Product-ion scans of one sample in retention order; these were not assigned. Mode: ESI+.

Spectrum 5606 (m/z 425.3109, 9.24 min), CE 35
strong (>30%): 82.9181 86.9609 90.9762 220.9344 296.8426

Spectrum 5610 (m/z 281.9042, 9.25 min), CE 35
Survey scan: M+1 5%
strong (>30%): 90.9763
medium (5-30%): 57.9384 83.0206 87.0440 87.0760 222.2404 238.0727

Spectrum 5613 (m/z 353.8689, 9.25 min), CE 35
strong (>30%): 67.8860 87.0437 137.8613 190.0673 258.8940 298.0933

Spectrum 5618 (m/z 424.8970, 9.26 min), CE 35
strong (>30%): 90.9763 133.0851 213.0511 220.9339 288.9214 305.2390
medium (5-30%): 174.8029

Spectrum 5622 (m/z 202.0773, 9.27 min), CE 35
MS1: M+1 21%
strong (>30%): 202.0772
medium (5-30%): 102.0911
weak (<5%): 54.9731 84.0790 153.0091

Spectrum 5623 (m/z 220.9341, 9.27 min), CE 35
strong (>30%): 90.9763 173.4569
medium (5-30%): 54.6547 67.4504 87.1074 110.2799 129.7069 155.9637 204.7163

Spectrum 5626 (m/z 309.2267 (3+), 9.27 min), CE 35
strong (>30%): 147.3297 147.3387 147.3482 147.3583 147.3671 147.3763 173.4615 187.2399 195.8633 223.7350 232.2624 266.1046 313.6422 418.9665 440.9204 634.5821 748.5683 751.1917

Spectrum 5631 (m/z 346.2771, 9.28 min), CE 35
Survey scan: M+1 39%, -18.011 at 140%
strong (>30%): 75.0257 93.0363 304.2299
medium (5-30%): 90.9763 100.8907 117.0726 148.8454 163.1051 167.8643 251.0299 291.8500 314.0540 325.2400

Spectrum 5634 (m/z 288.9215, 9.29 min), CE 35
strong (>30%): 90.9763 220.9336
medium (5-30%): 57.0696 60.8940 72.0121 170.0438 171.1379 253.8795

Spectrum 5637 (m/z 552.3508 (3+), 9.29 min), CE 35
strong (>30%): 173.4547 173.4642 374.2581 421.5061 506.7427 535.4557 554.4731 563.6106 670.7365 1553.7170
medium (5-30%): 142.1224 146.1508 153.3798 154.4130 168.5985 185.4591 242.8265 274.3923

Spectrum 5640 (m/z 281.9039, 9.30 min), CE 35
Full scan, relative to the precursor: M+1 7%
strong (>30%): 90.9764
medium (5-30%): 71.9499 93.8824 168.1994 189.1741 203.0686

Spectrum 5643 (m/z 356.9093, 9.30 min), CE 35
strong (>30%): 90.9763 187.8462 220.9341 288.9215 296.2947
medium (5-30%): 89.0211 109.0390 203.0150 216.2226 282.3061 324.3341

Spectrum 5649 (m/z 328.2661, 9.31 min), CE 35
strong (>30%): 75.0258 89.0595 93.0363 98.9839 117.0725 283.1751 304.2297
medium (5-30%): 68.0648 133.0853 223.8769 328.2659

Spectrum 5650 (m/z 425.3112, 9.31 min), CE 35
strong (>30%): 90.9763 220.9338 288.9211
medium (5-30%): 314.0008 332.8396 405.7188

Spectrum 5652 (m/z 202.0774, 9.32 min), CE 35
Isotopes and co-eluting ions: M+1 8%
strong (>30%): 202.0773
medium (5-30%): 102.0909
weak (<5%): 111.8909 156.0806 169.2080

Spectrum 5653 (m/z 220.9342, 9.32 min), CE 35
strong (>30%): 90.9763 173.4569
medium (5-30%): 61.0306 61.1930 76.3466 97.3087 102.3672 111.7417 133.5750 134.5538 142.2236 173.4501 173.4650

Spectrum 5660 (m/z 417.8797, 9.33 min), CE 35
strong (>30%): 90.9763
medium (5-30%): 104.9737 125.9593 126.9204 139.1509 179.0203 271.2917 303.3557

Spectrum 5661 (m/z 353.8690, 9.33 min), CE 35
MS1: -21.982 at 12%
strong (>30%): 87.0439 115.0661 258.8936 325.8742
medium (5-30%): 73.0223 94.8632

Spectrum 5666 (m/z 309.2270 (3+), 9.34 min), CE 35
strong (>30%): 119.5930 159.1018 163.4925 166.6364 169.2492 173.4583 199.3820 209.6933 211.2972 242.8313 246.3104 304.1748 315.7657 423.0065 446.8082 604.9698 631.9184 786.6979

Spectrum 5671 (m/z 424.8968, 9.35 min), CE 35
strong (>30%): 90.9763 220.9336 288.9210
medium (5-30%): 89.0594 113.9216 121.0013 251.0296 350.7957

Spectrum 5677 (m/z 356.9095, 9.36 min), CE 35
strong (>30%): 90.9764 220.9341
medium (5-30%): 83.0563 101.9163 200.7711 209.0010 227.8269 288.9200 296.2951 307.6937

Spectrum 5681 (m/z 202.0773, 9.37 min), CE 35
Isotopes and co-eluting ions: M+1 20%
strong (>30%): 202.0772
medium (5-30%): 102.0912
weak (<5%): 77.8772 101.9501 110.9703 122.1318

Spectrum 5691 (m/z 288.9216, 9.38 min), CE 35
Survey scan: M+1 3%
strong (>30%): 90.9763 171.1374
medium (5-30%): 57.0696 123.1649 209.0983 220.9335 248.1326 256.9651 280.9267

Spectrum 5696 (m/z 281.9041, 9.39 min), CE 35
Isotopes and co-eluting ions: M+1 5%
strong (>30%): 90.9762 173.4599
medium (5-30%): 76.0511 76.5634 103.4903 107.8996 173.7505 229.3441

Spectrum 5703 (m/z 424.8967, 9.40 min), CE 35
strong (>30%): 90.9763 220.9343 288.9210
medium (5-30%): 74.0568 74.9150 74.9229 127.8299 206.9798 213.2078 223.1361 239.1478

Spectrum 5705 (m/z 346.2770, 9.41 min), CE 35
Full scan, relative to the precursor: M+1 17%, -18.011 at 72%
strong (>30%): 75.0258 93.0363 117.0727 304.2300
medium (5-30%): 75.0689 90.9763 108.8719 133.0193 136.8345 154.9823 177.0995 273.8539

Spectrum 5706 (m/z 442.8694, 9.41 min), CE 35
strong (>30%): 117.0906 175.1323 233.1739 425.3091
medium (5-30%): 90.9764 115.0747 234.1781 261.2415 383.4394

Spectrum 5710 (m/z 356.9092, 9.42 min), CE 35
strong (>30%): 90.9763 220.9340
medium (5-30%): 99.1194 131.9961 145.9488 203.0173 264.2841 288.9213

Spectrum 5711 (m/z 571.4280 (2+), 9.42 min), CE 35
strong (>30%): 133.0856 144.5114 173.4615 177.1115 184.3901 207.3150 207.6480 246.1182 300.8922 316.5585 383.5947 433.5746 507.5870 628.4597 773.9346 976.4539 988.1614 1045.3704

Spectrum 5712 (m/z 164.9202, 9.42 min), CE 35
strong (>30%): 57.9192 83.0579 98.0806 106.1203 164.9206

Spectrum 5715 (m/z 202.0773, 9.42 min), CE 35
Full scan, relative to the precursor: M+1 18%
strong (>30%): 202.0772
medium (5-30%): 102.0911
weak (<5%): 53.9824 54.0032 77.0463

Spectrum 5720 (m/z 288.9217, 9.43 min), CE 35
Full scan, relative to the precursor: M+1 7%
strong (>30%): 90.9763 171.1376
medium (5-30%): 57.0696 62.0396 69.9663 199.8378 220.9341

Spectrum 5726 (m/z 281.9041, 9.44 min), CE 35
strong (>30%): 90.9763
medium (5-30%): 124.9907 145.0148 184.1106 207.8369 249.7729

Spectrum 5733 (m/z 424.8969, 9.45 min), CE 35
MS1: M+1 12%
strong (>30%): 89.0594 90.9763 220.9340 288.9215
medium (5-30%): 74.9944 112.0443 133.8918 191.0404 238.7356 239.1482 304.0375

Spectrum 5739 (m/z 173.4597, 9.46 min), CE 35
strong (>30%): 54.6734 56.6211 59.4149 64.8053 85.7946 89.3141 89.5861 95.2155 104.5155 110.9882 173.4615

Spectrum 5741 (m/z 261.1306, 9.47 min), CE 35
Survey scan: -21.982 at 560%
strong (>30%): 261.1304
medium (5-30%): 65.0030 165.1390 211.8443 227.1010

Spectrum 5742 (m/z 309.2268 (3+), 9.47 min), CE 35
strong (>30%): 112.7068 147.3374 147.3467 147.3562 147.3656 147.3750 156.8887 173.4579 233.6228 264.7632 277.5421 331.6739 344.6131 376.7022 442.1129 454.7150 458.0449
medium (5-30%): 119.2758

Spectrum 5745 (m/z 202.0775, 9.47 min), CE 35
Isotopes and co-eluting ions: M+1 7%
strong (>30%): 202.0772
medium (5-30%): 102.0910 173.4583
weak (<5%): 53.8709 65.4995 80.5201 81.4987 89.6905 92.5142 100.6398 123.7949 129.5958 151.5624 158.2228

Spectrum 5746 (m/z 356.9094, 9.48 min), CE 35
strong (>30%): 90.9763 220.9339 288.9213
medium (5-30%): 284.9974 296.2950 326.9294 353.7920

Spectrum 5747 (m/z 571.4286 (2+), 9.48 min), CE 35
strong (>30%): 133.0857 147.3300 147.3392 147.3484 147.3568 147.3662 173.0267 173.4593 196.5973 202.8351 220.8788 231.4886 232.9070 255.1345 530.3198 641.2822
medium (5-30%): 143.7567 153.4380

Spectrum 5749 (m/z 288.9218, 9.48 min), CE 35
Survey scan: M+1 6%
strong (>30%): 57.0697 90.9763 171.1377
medium (5-30%): 220.9341 229.9711 238.0516 263.0494 271.7812 275.9100

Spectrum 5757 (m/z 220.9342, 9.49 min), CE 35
strong (>30%): 90.9763 173.4585
medium (5-30%): 58.0649 60.2147 61.8770 86.5187 110.6238 115.9649

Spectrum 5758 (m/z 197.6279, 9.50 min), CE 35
strong (>30%): 58.0649 59.0727 65.0188 91.0540 104.8836 154.9241 155.0856 185.0369
medium (5-30%): 89.0391 131.0268

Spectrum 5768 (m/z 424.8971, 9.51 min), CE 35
strong (>30%): 90.9764 220.9342 288.9215
medium (5-30%): 72.9525 89.0595 148.0309 193.8521 227.9623

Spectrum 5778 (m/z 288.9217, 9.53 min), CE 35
strong (>30%): 90.9763
medium (5-30%): 57.0697 70.9851 171.1373 190.1223 220.9345 248.2635

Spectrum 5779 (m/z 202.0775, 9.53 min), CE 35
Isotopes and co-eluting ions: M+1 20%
strong (>30%): 202.0773
medium (5-30%): 102.0912
weak (<5%): 88.9269 141.0793 157.8564 166.1079 168.0570

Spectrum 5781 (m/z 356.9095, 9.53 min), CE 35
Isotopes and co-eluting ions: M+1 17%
strong (>30%): 90.9763 220.9341 288.9208
medium (5-30%): 100.1249 155.8421 321.3810

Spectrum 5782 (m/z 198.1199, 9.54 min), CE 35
strong (>30%): 58.0649 91.0539
medium (5-30%): 59.0728 71.0296

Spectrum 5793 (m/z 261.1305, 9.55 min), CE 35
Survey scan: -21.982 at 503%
strong (>30%): 261.1302
medium (5-30%): 88.9215 90.0117 137.1275 146.8200 174.8995 188.1852

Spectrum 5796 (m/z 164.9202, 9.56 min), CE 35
strong (>30%): 60.8942 62.2137 87.5710 97.0089 97.4312 108.0979 111.2024 116.5267

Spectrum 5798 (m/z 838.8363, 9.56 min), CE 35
strong (>30%): 226.9513 362.9272 430.9137
medium (5-30%): 90.9763 120.0836 134.0436 149.8760 158.9635 258.9527 262.9923 305.9773 374.7098 472.3082 576.8981 588.6984 615.3118 679.3893 706.7571

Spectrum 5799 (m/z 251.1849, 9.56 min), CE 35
strong (>30%): 59.0489 98.9839
medium (5-30%): 75.0056 164.1964 188.7709 205.8174 247.0536

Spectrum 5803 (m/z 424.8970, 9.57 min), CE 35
strong (>30%): 90.9763 220.9340 288.9213
medium (5-30%): 133.0857 239.1487 250.7771 373.0921 392.8178

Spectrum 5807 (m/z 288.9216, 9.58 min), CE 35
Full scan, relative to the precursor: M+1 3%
strong (>30%): 90.9763
medium (5-30%): 57.0697 133.9885 171.1376 184.8121 220.9344 256.2507

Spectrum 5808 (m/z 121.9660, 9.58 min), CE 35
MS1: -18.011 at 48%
strong (>30%): 51.0275 71.0029 96.0094

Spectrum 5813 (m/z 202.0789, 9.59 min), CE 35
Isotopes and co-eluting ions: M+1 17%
strong (>30%): 202.0772
medium (5-30%): 102.0912
weak (<5%): 83.0198 92.9469 171.1730 174.1743 196.7987

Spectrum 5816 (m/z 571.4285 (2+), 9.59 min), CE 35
strong (>30%): 133.0855 147.3451 147.3554 147.3647 147.3742 173.4622 232.9072 240.4839 270.5316 289.8484 300.8952 316.9759 437.3551 458.6229 640.4734 814.2825 861.6458 1042.4066

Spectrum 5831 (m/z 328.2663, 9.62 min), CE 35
strong (>30%): 75.0258 89.0594 93.0363 98.9839
medium (5-30%): 67.9254 89.9004 117.0725 133.0856 187.1264 206.8541 217.2141 286.1082 304.2297

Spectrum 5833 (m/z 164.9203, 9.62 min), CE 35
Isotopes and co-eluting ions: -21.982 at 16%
strong (>30%): 107.0858 119.8577 120.1195

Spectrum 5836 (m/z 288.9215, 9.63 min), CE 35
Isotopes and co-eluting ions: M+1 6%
strong (>30%): 90.9763 220.9343
medium (5-30%): 57.0697 61.9613 81.8875 101.9951 105.1374 171.1375 283.3035

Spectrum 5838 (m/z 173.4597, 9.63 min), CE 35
strong (>30%): 56.0215 100.0699 100.1274 113.0834

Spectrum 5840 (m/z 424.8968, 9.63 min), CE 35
strong (>30%): 90.9763 220.9342 288.9214
medium (5-30%): 82.0494 89.0595 117.0899 129.9229 133.0855 190.1352 380.2256

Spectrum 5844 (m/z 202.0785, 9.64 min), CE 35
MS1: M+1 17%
strong (>30%): 202.0773
weak (<5%): 55.9339 97.8878 102.0911 107.8495 122.0087

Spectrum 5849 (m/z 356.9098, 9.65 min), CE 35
strong (>30%): 90.9763 220.9340 288.9211
medium (5-30%): 83.0197 121.8729 257.0648 296.2945

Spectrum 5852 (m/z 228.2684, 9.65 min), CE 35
strong (>30%): 228.2683
medium (5-30%): 57.0696 91.0639

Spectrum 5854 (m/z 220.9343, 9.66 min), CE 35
strong (>30%): 90.9763 150.1148
medium (5-30%): 65.0648 68.9967

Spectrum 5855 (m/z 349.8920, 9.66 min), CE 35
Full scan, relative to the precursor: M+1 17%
strong (>30%): 90.9763
medium (5-30%): 64.9844 96.0807 137.9031 151.0959 151.1409 316.9307 335.3080

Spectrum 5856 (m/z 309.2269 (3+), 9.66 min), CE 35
strong (>30%): 173.4569 860.2314
medium (5-30%): 105.5693 107.3881 113.7214 115.3344 126.3502 129.3152 134.3899 138.6176 158.3546 168.1313 176.1166 182.4372 516.7996 527.2485 530.1793 682.0370

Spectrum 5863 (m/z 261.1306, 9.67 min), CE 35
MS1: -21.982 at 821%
strong (>30%): 261.1306
medium (5-30%): 95.0644 211.8390 228.2194 241.2561

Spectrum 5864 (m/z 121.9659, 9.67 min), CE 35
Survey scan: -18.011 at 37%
strong (>30%): 50.5186 50.5382 51.1461 83.7937 93.0570 119.4818 120.4201

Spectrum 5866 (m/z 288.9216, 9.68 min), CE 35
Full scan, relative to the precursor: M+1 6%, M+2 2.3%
strong (>30%): 90.9763 220.9341
medium (5-30%): 57.0697 73.9805 130.0400 171.1378 234.8872

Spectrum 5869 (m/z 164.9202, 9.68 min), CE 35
strong (>30%): 62.9816 65.0086 83.0380 97.0330 134.0734 144.0564 148.1107

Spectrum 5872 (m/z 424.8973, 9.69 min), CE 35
strong (>30%): 90.9764 220.9339 288.9214
medium (5-30%): 80.8924 89.0594 100.9579 107.0297 133.0029 139.8790 141.9496 187.0457 215.9845 239.1483 254.2273

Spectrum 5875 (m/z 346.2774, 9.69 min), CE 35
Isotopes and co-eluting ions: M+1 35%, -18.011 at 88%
strong (>30%): 75.0259 93.0363 117.0726 304.2298
medium (5-30%): 64.0348 154.9987 155.1149 186.9483 326.0749

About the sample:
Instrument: Obitrap ID-X Tribrid
Method: HILIC, positive ESI, metabolomics
Run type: blank
Study: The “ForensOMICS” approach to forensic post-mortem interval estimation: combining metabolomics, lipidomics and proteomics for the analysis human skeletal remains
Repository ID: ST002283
